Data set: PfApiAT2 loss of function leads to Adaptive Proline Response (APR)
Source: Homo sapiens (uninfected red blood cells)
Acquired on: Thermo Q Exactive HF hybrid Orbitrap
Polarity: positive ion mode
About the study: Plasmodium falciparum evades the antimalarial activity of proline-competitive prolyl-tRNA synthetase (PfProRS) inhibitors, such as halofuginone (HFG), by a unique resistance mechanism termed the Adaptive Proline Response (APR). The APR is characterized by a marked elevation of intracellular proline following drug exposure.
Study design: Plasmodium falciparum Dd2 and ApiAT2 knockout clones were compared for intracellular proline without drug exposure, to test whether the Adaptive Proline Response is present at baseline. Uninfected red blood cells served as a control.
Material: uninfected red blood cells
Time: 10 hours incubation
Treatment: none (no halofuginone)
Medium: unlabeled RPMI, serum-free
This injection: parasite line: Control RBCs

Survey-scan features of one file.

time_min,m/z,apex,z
11.26,130.159,7.3e6,-
11.29,129.139,3.1e6,-
11.30,74.096,1.7e7,-
11.34,130.159,7.2e6,-
11.36,74.096,1.7e7,1
11.37,129.139,2.9e6,-
11.39,130.159,6.9e6,-
11.41,74.096,1.7e7,1
11.42,129.139,2.5e6,-
11.42,74.096,1.7e7,1
11.45,129.139,2.6e6,-
11.47,189.160,1.5e7,1
11.50,74.096,1.8e7,-
11.52,130.159,7.2e6,-
11.52,129.139,2.4e6,-
11.53,74.096,1.7e7,1
11.55,74.096,1.6e7,1
11.58,130.159,7.0e6,-
11.64,74.096,1.6e7,-
11.64,130.159,7.1e6,-
11.67,357.249,2.1e7,1
11.67,179.128,4.0e7,2
11.69,158.027,9.2e6,-
11.69,130.159,7.0e6,-
11.73,130.159,7.0e6,-
11.75,74.096,1.6e7,-
11.78,74.096,1.6e7,-
11.78,130.159,7.3e6,-
11.81,74.096,1.6e7,-
11.86,130.159,7.0e6,-
11.87,74.096,1.6e7,-
11.91,74.096,1.6e7,-
11.93,74.096,1.5e7,-
11.94,369.249,3.4e6,-
11.96,185.129,7.5e6,2
11.96,74.096,1.4e7,-
11.97,74.096,1.6e7,1
11.99,74.096,1.5e7,1
12.00,130.159,6.4e6,-
12.03,74.096,1.6e7,-
